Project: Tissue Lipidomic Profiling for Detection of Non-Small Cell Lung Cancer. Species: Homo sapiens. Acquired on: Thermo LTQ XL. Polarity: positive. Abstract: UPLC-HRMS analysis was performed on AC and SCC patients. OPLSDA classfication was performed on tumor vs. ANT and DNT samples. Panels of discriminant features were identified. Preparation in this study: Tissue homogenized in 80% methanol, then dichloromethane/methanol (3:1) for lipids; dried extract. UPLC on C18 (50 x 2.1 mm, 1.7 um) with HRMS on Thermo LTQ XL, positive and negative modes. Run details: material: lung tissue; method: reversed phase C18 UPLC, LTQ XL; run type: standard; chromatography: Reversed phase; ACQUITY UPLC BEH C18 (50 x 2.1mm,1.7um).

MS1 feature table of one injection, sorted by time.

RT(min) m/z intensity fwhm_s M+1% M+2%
7.85 482.4050 1.9e5 67 - -
7.85 745.6413 1.9e5 23 - -
7.85 380.3370 1.9e5 61 - -
7.85 311.1638 1.8e5 7 - -
7.85 420.2144 1.4e5 11 - -
7.85 630.6180 1.4e5 11 - -
7.87 279.0932 1.8e5 62 - -
7.87 143.1178 1.8e5 18 - -
7.87 720.6319 1.4e5 12 - -
7.87 170.1539 1.3e5 8 - -
7.87 185.0234 1.2e5 5 - -
7.89 723.6593 3.9e5 147 - -
7.89 152.1181 1.6e5 14 - -
7.91 168.1130 1.6e5 11 - -
7.91 470.4389 1.2e5 12 - -
7.91 160.0968 1.2e5 11 - -
7.93 256.2269 1.7e5 56 - -
7.93 655.5374 1.5e5 18 - -
7.94 156.0767 1.6e5 14 - -
7.94 133.1012 1.4e5 32 - -
7.96 273.1670 2.7e5 316 - -
7.96 327.2013 1.2e5 16 - -
7.96 121.1262 1.2e5 15 - -
7.98 137.0961 2.1e5 170 - -
7.98 272.2582 2.0e5 82 - -
7.98 172.1694 2.0e5 58 - -
7.98 164.1182 1.9e5 100 - -
7.98 485.2894 1.8e5 73 - -
7.98 278.2688 1.7e5 26 - -
7.98 152.1069 1.5e5 9 - -
7.98 188.0924 1.1e5 13 - -
8.00 172.0868 1.3e5 9 - -
8.02 691.5974 1.7e5 23 - -
8.02 135.1168 1.6e5 15 - -
8.02 202.1079 1.5e5 21 - -
8.02 183.1380 1.4e5 32 - -
8.02 747.5197 1.4e5 13 - -
8.02 181.1082 1.3e5 13 - -
8.04 722.6477 4.0e5 141 - -
8.04 294.2425 2.0e5 15 - -
8.04 419.3152 1.5e5 49 - -
8.04 520.3326 1.4e5 14 - -
8.04 394.3525 1.4e5 9 - -
8.04 693.6128 1.4e5 8 - -
8.06 774.2521 3.1e5 28 75 54
8.06 240.2320 1.9e5 102 - -
8.06 166.1226 1.6e5 15 - -
8.06 713.6107 1.6e5 38 - -
8.06 140.0705 1.5e5 13 - -
8.06 179.0926 1.3e5 13 - -
8.06 170.0923 1.3e5 9 - -
8.08 176.1070 1.4e5 22 - -
8.10 141.0909 2.1e5 14 - -
8.10 181.0970 1.2e5 14 - -
8.12 100.0761 1.8e5 75 - -
8.12 246.1012 1.6e5 32 - -
8.12 446.2533 1.6e5 13 - -
8.12 123.0806 1.3e5 5 - -
8.12 710.6478 1.2e5 7 - -
8.14 139.9878 1.8e5 13 - -
8.14 651.5664 1.6e5 35 - -
8.14 121.0861 1.4e5 8 - -
8.16 392.2875 1.6e5 12 - -
8.16 145.1083 1.6e5 11 - -
8.16 256.2997 1.3e5 13 - -
8.18 283.2244 2.9e5 718 - -
8.18 184.1696 1.4e5 11 - -
8.22 724.6626 1.9e5 83 - -
8.26 156.0767 1.7e5 25 - -
8.26 279.0933 1.5e5 9 - -
8.26 361.3655 1.5e5 9 - -
8.26 113.0600 1.4e5 16 - -
8.28 691.5979 1.6e5 21 - -
8.30 630.6179 1.8e5 11 - -
8.30 745.6420 1.8e5 29 - -
8.30 160.0968 1.7e5 23 - -
8.30 278.2478 1.3e5 9 - -
8.32 166.1226 1.5e5 9 - -
8.32 357.3557 1.5e5 14 - -
8.32 392.3136 1.4e5 9 - -
8.32 327.2012 1.4e5 7 - -
8.32 788.6261 1.4e5 9 - -
8.32 367.1212 1.4e5 14 - -
8.34 399.2357 2.2e5 34 - -
8.34 192.1131 1.9e5 121 - -
8.34 212.1181 1.8e5 42 - -
8.34 410.3475 1.5e5 19 - -
8.34 241.1797 1.4e5 7 - -
8.36 761.6106 3.7e5 111 - -
8.36 217.1076 1.9e5 67 - -
8.36 406.3515 1.9e5 7 - -
8.36 792.6013 1.5e5 22 - -
8.38 152.1069 1.6e5 7 - -
8.38 283.1903 1.6e5 13 - -
8.38 377.2179 1.5e5 28 - -
8.38 237.1848 1.5e5 13 - -
8.38 175.0866 1.4e5 15 - -
8.38 143.1179 1.4e5 13 - -
8.39 495.3316 1.7e5 12 - -
8.39 183.1128 1.5e5 11 - -
